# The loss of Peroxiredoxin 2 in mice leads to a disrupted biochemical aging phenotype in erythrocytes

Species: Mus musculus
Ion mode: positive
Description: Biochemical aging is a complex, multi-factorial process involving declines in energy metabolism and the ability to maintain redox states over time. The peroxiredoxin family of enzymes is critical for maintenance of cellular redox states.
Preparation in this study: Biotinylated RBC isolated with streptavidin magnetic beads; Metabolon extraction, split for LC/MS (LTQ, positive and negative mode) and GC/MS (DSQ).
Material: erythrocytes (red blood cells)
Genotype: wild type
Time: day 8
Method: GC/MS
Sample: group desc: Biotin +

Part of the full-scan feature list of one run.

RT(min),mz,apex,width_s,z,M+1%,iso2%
3.56,142.1,2.4e6,1,-,-,-
3.56,57.1,2.3e6,1,-,-,-
3.56,71.1,1.9e6,1,-,-,-
3.56,98.1,1.8e6,1,-,-,-
3.56,114.1,1.7e6,1,-,-,-
3.56,55.1,1.7e6,1,-,-,-
3.56,84.2,1.4e6,1,-,-,-
3.56,101.2,1.2e6,1,-,-,-
3.56,128.1,9.9e5,1,-,-,-
3.56,173.2,9.5e5,2,-,-,-
3.56,64.7,8.0e5,1,-,-,-
3.56,116.1,7.2e5,1,1,13,-
3.56,130.1,5.9e5,1,-,-,-
3.56,69.0,5.6e5,2,-,-,-
3.56,115.1,5.2e5,1,-,-,-
3.56,87.1,5.1e5,1,-,-,-
3.56,85.2,4.9e5,1,-,-,-
3.56,68.1,3.9e5,1,-,-,-
3.56,54.1,3.8e5,1,-,-,-
3.56,53.1,2.8e5,1,-,-,-
3.57,72.0,6.0e6,2,-,-,-
3.57,157.1,2.0e6,2,-,-,-
3.57,156.1,1.3e6,2,-,-,-
3.63,105.2,3.1e5,1,-,-,-
3.66,72.0,5.6e6,1,-,-,-
3.66,87.1,3.8e6,1,1,5,-
3.66,58.1,3.3e6,1,-,-,-
3.66,74.1,1.0e6,2,-,-,-
3.66,55.1,3.6e5,2,-,-,-
3.66,85.8,3.2e5,2,-,-,-
3.66,56.1,3.1e5,2,-,-,-
3.66,86.2,3.9e5,2,-,-,-
3.67,158.3,3.2e5,1,-,-,-
3.67,73.0,8.4e6,2,-,-,-
3.67,130.1,6.4e6,1,1,12,4
3.67,158.0,1.3e6,1,1,16,5
3.67,75.0,8.5e5,6,-,-,-
3.67,59.1,8.3e5,1,1,7,9
3.67,116.1,4.3e5,1,-,-,-
3.67,129.2,3.2e5,1,-,-,-
3.70,281.1,2.3e6,1,1,29,16
3.71,74.1,7.5e5,2,-,-,-
3.71,205.1,5.5e5,1,-,-,-
3.71,220.0,4.7e5,2,-,-,-
3.71,175.1,3.4e5,2,-,-,-
3.72,221.1,6.4e6,1,1,23,13
3.72,263.2,6.7e5,1,1,24,21
3.72,132.9,6.4e5,1,1,9,10
3.72,191.1,4.2e5,1,-,-,-
3.72,188.1,3.8e5,15,-,-,-
3.72,189.1,3.1e5,1,-,-,-
3.80,188.3,3.0e5,2,-,-,-
3.82,146.7,3.8e5,2,-,-,-
3.88,69.0,5.3e5,1,-,-,-
3.88,183.2,3.5e5,1,1,7,-
3.88,86.1,1.1e6,1,1,9,5
3.88,56.1,4.9e5,2,-,-,-
3.88,126.0,4.3e5,1,-,-,-
3.88,57.2,4.0e5,1,-,-,-
3.88,58.1,5.1e6,1,1,6,-
3.88,72.1,1.6e6,1,-,-,-
3.88,115.0,1.3e6,1,1,6,3
3.88,100.2,4.1e5,1,1,14,-
3.91,105.0,2.9e5,1,1,12,-
3.95,75.0,7.4e5,2,-,-,-
4.08,131.1,7.4e5,1,-,-,-
4.08,150.3,4.6e5,2,-,-,-
4.08,73.0,1.7e7,1,1,8,6
4.08,147.1,1.3e7,1,1,15,7
4.08,174.1,2.5e6,1,-,-,-
4.08,151.1,2.3e6,1,1,13,10
4.08,262.1,2.3e6,1,1,25,13
4.08,77.0,2.2e6,1,1,11,3
4.08,72.1,1.7e6,1,-,-,-
4.08,100.0,1.3e6,1,1,12,6
4.08,266.1,1.1e6,1,1,25,9
4.08,221.1,6.5e5,1,1,26,22
4.08,175.1,5.7e5,1,-,-,-
4.08,168.1,4.8e5,1,-,-,-
4.08,133.1,4.7e5,1,-,-,-
4.08,59.1,4.1e5,1,-,-,-
4.08,173.1,3.7e5,1,-,-,-
4.08,117.0,2.9e5,1,-,-,-
4.09,158.1,3.6e5,1,1,20,-
4.16,207.1,1.3e6,2,1,17,10
4.22,86.2,9.1e5,1,1,13,-
4.34,100.0,4.0e5,1,-,-,-
4.34,130.1,1.8e6,1,-,-,-
4.34,174.1,1.7e6,1,1,15,6
4.34,189.2,3.0e5,3,-,-,-
4.36,146.6,1.6e7,1,-,-,-
4.36,191.2,5.5e6,1,-,-,-
4.36,131.0,1.5e6,1,-,-,-
4.36,116.0,9.7e5,1,-,-,-
4.36,67.0,5.8e5,1,1,11,-
4.36,114.6,5.6e5,1,-,-,-
4.36,145.0,5.3e5,1,-,-,-
4.36,132.1,4.6e5,1,-,-,-
4.36,193.2,4.5e5,1,1,17,8
4.36,188.2,4.1e5,4,-,-,-
